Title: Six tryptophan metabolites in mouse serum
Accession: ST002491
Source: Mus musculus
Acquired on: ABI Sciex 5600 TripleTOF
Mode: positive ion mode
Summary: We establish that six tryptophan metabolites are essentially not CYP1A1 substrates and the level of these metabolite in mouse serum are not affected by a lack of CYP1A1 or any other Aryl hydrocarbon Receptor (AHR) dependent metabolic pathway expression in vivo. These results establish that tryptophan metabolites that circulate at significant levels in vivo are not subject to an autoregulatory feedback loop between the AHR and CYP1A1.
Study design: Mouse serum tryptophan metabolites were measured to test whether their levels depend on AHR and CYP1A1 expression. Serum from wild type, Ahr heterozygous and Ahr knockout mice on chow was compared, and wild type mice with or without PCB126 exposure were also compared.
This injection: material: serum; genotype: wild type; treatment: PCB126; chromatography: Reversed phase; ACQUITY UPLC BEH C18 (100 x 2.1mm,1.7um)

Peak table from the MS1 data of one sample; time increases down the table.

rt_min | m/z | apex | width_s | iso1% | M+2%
10.06 | 432.272 | 3.4e2 | 19 | - | -
10.06 | 325.200 | 3.4e2 | 43 | - | -
10.06 | 313.906 | 2.6e2 | 121 | - | -
10.06 | 108.080 | 1.8e2 | 26 | - | -
10.10 | 366.135 | 4.1e2 | 21 | - | -
10.10 | 190.933 | 2.5e2 | 40 | - | -
10.10 | 773.562 | 1.9e2 | 26 | - | -
10.14 | 971.923 | 2.1e3 | 10 | 190 | -
10.14 | 971.813 | 1.1e3 | 10 | - | -
10.14 | 344.153 | 8.8e2 | 19 | - | -
10.14 | 345.153 | 6.0e2 | 12 | - | -
10.14 | 978.245 | 5.3e2 | 12 | - | -
10.14 | 315.142 | 5.0e2 | 24 | - | -
10.14 | 83.997 | 4.6e2 | 116 | - | -
10.14 | 626.419 | 3.6e2 | 17 | - | -
10.14 | 233.151 | 3.5e2 | 19 | - | -
10.14 | 366.249 | 2.9e2 | 24 | - | -
10.18 | 775.478 | 2.3e3 | 7 | - | -
10.18 | 775.395 | 1.9e3 | 10 | - | -
10.18 | 425.169 | 1.9e3 | 12 | 25 | -
10.18 | 935.661 | 1.3e3 | 7 | - | -
10.18 | 932.068 | 1.2e3 | 10 | 182 | -
10.18 | 621.418 | 9.7e2 | 33 | - | -
10.18 | 934.567 | 8.7e2 | 7 | - | -
10.18 | 932.974 | 8.2e2 | 7 | - | -
10.18 | 126.965 | 7.0e2 | 93 | - | -
10.18 | 117.934 | 6.6e2 | 406 | - | -
10.18 | 523.349 | 6.1e2 | 12 | - | -
10.18 | 347.244 | 6.1e2 | 59 | - | -
10.18 | 423.258 | 5.3e2 | 24 | - | -
10.18 | 561.325 | 5.0e2 | 29 | - | -
10.18 | 377.255 | 4.6e2 | 29 | - | -
10.18 | 316.184 | 4.0e2 | 19 | - | -
10.18 | 460.257 | 3.9e2 | 19 | - | -
10.18 | 525.325 | 3.7e2 | 19 | - | -
10.18 | 345.190 | 3.5e2 | 17 | - | -
10.18 | 293.136 | 3.4e2 | 36 | - | -
10.18 | 393.213 | 3.2e2 | 24 | - | -
10.18 | 324.201 | 3.1e2 | 17 | - | -
10.22 | 383.204 | 1.1e3 | 10 | - | -
10.22 | 223.131 | 2.5e2 | 36 | - | -
10.22 | 56.012 | 2.3e2 | 14 | - | -
10.30 | 295.151 | 4.4e2 | 24 | - | -
10.34 | 415.232 | 4.0e2 | 31 | - | -
10.38 | 236.163 | 8.4e2 | 24 | - | -
10.42 | 988.597 | 2.2e3 | 7 | - | -
10.46 | 875.430 | 2.2e3 | 10 | 106 | -
10.46 | 978.802 | 1.8e3 | 17 | 91 | -
10.46 | 978.692 | 1.8e3 | 10 | - | -
10.46 | 974.029 | 1.7e3 | 24 | - | -
10.46 | 878.922 | 1.6e3 | 7 | 60 | -
10.46 | 979.023 | 1.6e3 | 19 | - | -
10.46 | 973.918 | 1.5e3 | 19 | - | -
10.46 | 971.810 | 1.5e3 | 21 | 241 | -
10.46 | 988.151 | 1.5e3 | 10 | - | -
10.46 | 988.928 | 1.5e3 | 7 | - | -
10.46 | 913.461 | 1.4e3 | 7 | - | -
10.46 | 967.717 | 1.3e3 | 7 | - | -
10.46 | 877.829 | 1.3e3 | 12 | - | -
10.46 | 982.359 | 1.3e3 | 17 | - | -
10.46 | 794.029 | 1.3e3 | 17 | - | -
10.46 | 875.329 | 1.2e3 | 19 | - | -
10.46 | 878.627 | 1.2e3 | 12 | 87 | -
10.46 | 967.813 | 1.2e3 | 14 | - | -
10.46 | 878.724 | 1.2e3 | 10 | 67 | -
10.46 | 877.430 | 1.2e3 | 17 | 130 | -
10.46 | 876.131 | 1.2e3 | 12 | - | -
10.46 | 877.526 | 1.2e3 | 21 | 121 | -
10.46 | 982.130 | 1.2e3 | 10 | 103 | -
10.46 | 982.576 | 1.1e3 | 14 | - | -
10.46 | 877.725 | 1.1e3 | 14 | - | -
10.46 | 981.469 | 1.1e3 | 19 | - | -
10.46 | 984.247 | 1.0e3 | 14 | - | -
10.46 | 980.688 | 9.6e2 | 19 | 93 | -
10.46 | 983.020 | 9.2e2 | 21 | - | -
10.46 | 983.465 | 9.1e2 | 17 | - | -
10.46 | 979.583 | 8.6e2 | 17 | 96 | -
10.46 | 881.124 | 8.3e2 | 14 | - | -
10.46 | 875.233 | 7.6e2 | 31 | - | -
10.46 | 985.903 | 7.5e2 | 14 | 114 | -
10.46 | 986.133 | 6.8e2 | 12 | - | -
10.46 | 990.470 | 6.8e2 | 21 | - | -
10.49 | 319.160 | 1.7e3 | 7 | - | -
10.49 | 984.131 | 1.3e3 | 14 | - | -
10.49 | 812.414 | 1.2e3 | 17 | - | -
10.49 | 960.361 | 1.1e3 | 14 | - | -
10.49 | 960.583 | 1.1e3 | 12 | - | -
10.49 | 966.923 | 1.0e3 | 17 | - | -
10.49 | 980.136 | 1.0e3 | 14 | 156 | -
10.49 | 981.911 | 9.9e2 | 14 | - | -
10.49 | 983.238 | 9.2e2 | 21 | - | -
10.49 | 969.803 | 9.2e2 | 17 | - | -
10.49 | 966.475 | 9.2e2 | 14 | 131 | -
10.49 | 990.356 | 8.1e2 | 17 | - | -
10.49 | 554.330 | 7.5e2 | 21 | - | -
10.49 | 258.143 | 7.2e2 | 29 | - | -
10.49 | 992.234 | 7.1e2 | 31 | - | -
10.49 | 983.350 | 6.6e2 | 17 | - | -
10.53 | 387.200 | 1.4e3 | 19 | - | -
10.53 | 950.579 | 1.4e3 | 12 | - | -
10.53 | 966.249 | 1.0e3 | 12 | - | -
10.57 | 985.463 | 9.1e2 | 19 | - | -
10.57 | 983.910 | 4.2e2 | 17 | - | -
10.61 | 871.429 | 2.2e3 | 14 | - | -
10.61 | 874.227 | 1.6e3 | 12 | - | -
10.61 | 973.696 | 1.5e3 | 17 | - | -
10.61 | 986.481 | 1.5e3 | 12 | - | -
10.61 | 877.125 | 1.3e3 | 17 | 70 | -
10.61 | 877.022 | 1.3e3 | 12 | - | -
10.61 | 877.225 | 1.1e3 | 17 | - | -
10.61 | 877.323 | 1.1e3 | 19 | - | -
10.61 | 978.129 | 7.2e2 | 21 | 140 | -
10.61 | 876.523 | 5.4e2 | 17 | - | -
10.65 | 971.695 | 1.5e3 | 12 | - | -
10.65 | 980.014 | 7.7e2 | 14 | - | -
10.69 | 257.174 | 1.7e3 | 12 | - | -
10.69 | 298.170 | 1.4e3 | 12 | - | -
10.69 | 275.186 | 1.3e3 | 10 | - | -
10.69 | 383.203 | 1.1e3 | 19 | - | -
10.69 | 698.247 | 7.8e2 | 10 | - | -
10.73 | 432.266 | 5.0e2 | 19 | - | -
10.73 | 130.159 | 2.3e2 | 10 | - | -
10.77 | 619.368 | 7.3e2 | 10 | - | -
10.77 | 539.379 | 7.1e2 | 10 | - | -
10.77 | 237.148 | 6.9e2 | 10 | - | -
10.77 | 528.377 | 6.6e2 | 17 | - | -
10.77 | 236.164 | 5.1e2 | 48 | - | -
10.77 | 534.334 | 5.0e2 | 21 | - | -
10.77 | 597.418 | 4.8e2 | 10 | - | -
10.77 | 279.180 | 3.9e2 | 10 | - | -
10.77 | 448.295 | 3.8e2 | 10 | - | -
10.77 | 757.529 | 3.6e2 | 10 | - | -
10.77 | 289.200 | 3.4e2 | 10 | - | -
10.77 | 89.939 | 3.2e2 | 90 | - | -
10.81 | 261.110 | 6.8e2 | 10 | - | -
10.85 | 390.257 | 3.7e2 | 26 | - | -
10.93 | 984.808 | 2.1e3 | 10 | - | -
10.93 | 213.148 | 2.0e3 | 7 | - | -
10.93 | 988.018 | 1.7e3 | 10 | - | -
10.93 | 253.141 | 1.6e3 | 10 | - | -
10.93 | 441.209 | 1.5e3 | 10 | - | -
10.93 | 987.799 | 1.1e3 | 10 | - | -
10.93 | 986.244 | 1.1e3 | 10 | - | -
10.97 | 277.141 | 1.2e3 | 10 | - | -
10.97 | 679.458 | 6.4e2 | 19 | - | -
10.97 | 425.167 | 5.9e2 | 10 | - | -
10.97 | 255.159 | 5.9e2 | 14 | - | -
10.97 | 249.147 | 5.4e2 | 17 | - | -
10.97 | 267.159 | 4.7e2 | 12 | - | -
10.97 | 424.291 | 4.7e2 | 38 | - | -
10.97 | 402.218 | 4.3e2 | 38 | - | -
10.97 | 405.284 | 4.1e2 | 52 | - | -
10.97 | 616.464 | 3.8e2 | 38 | - | -
10.97 | 353.230 | 3.5e2 | 33 | - | -
10.97 | 369.226 | 3.3e2 | 33 | - | -
10.97 | 659.155 | 3.2e2 | 14 | - | -
10.97 | 487.288 | 2.9e2 | 21 | - | -
10.97 | 283.187 | 2.8e2 | 19 | - | -
10.97 | 61.039 | 2.6e2 | 74 | - | -
10.97 | 537.363 | 2.3e2 | 31 | - | -
10.97 | 245.100 | 2.1e2 | 24 | - | -
11.01 | 365.196 | 1.1e3 | 14 | - | -
11.01 | 343.211 | 5.1e2 | 14 | - | -
11.01 | 611.364 | 3.0e2 | 36 | - | -
11.01 | 598.422 | 2.8e2 | 19 | - | -
11.05 | 659.478 | 2.5e2 | 36 | - | -
11.05 | 287.144 | 2.2e2 | 19 | - | -
11.09 | 275.125 | 3.7e2 | 24 | - | -
11.09 | 55.008 | 2.9e2 | 43 | - | -
11.13 | 357.189 | 1.1e3 | 21 | 23 | -
11.13 | 392.227 | 6.6e2 | 26 | - | -
11.13 | 149.023 | 6.5e2 | 12 | - | -
11.13 | 612.402 | 5.7e2 | 19 | - | -
11.13 | 526.361 | 5.3e2 | 29 | - | -
11.13 | 614.412 | 5.1e2 | 17 | - | -
11.13 | 481.334 | 4.5e2 | 19 | - | -
11.13 | 172.977 | 3.5e2 | 14 | - | -
11.13 | 156.966 | 2.9e2 | 59 | - | -
11.13 | 656.466 | 2.9e2 | 12 | - | -
11.13 | 190.933 | 2.6e2 | 14 | - | -
11.13 | 490.307 | 2.4e2 | 33 | - | -
11.13 | 235.131 | 1.9e2 | 17 | - | -
11.13 | 101.059 | 1.7e2 | 29 | - | -
11.17 | 338.221 | 1.0e3 | 10 | - | -
11.17 | 428.115 | 7.9e2 | 10 | - | -
11.17 | 352.238 | 7.6e2 | 14 | - | -
11.17 | 413.267 | 7.5e2 | 26 | - | -
11.17 | 606.390 | 6.0e2 | 33 | - | -
11.17 | 274.171 | 5.5e2 | 24 | - | -
11.17 | 191.127 | 5.0e2 | 10 | - | -
11.17 | 303.883 | 4.7e2 | 24 | - | -
11.17 | 687.472 | 4.5e2 | 17 | - | -
11.17 | 279.182 | 4.4e2 | 21 | - | -
11.17 | 55.934 | 3.8e2 | 102 | - | -
11.17 | 485.355 | 3.7e2 | 10 | - | -
11.17 | 310.227 | 3.6e2 | 36 | - | -
11.17 | 584.370 | 3.1e2 | 33 | - | -
11.17 | 504.319 | 3.0e2 | 19 | - | -
11.17 | 233.114 | 3.0e2 | 43 | - | -
11.17 | 399.196 | 2.9e2 | 24 | - | -
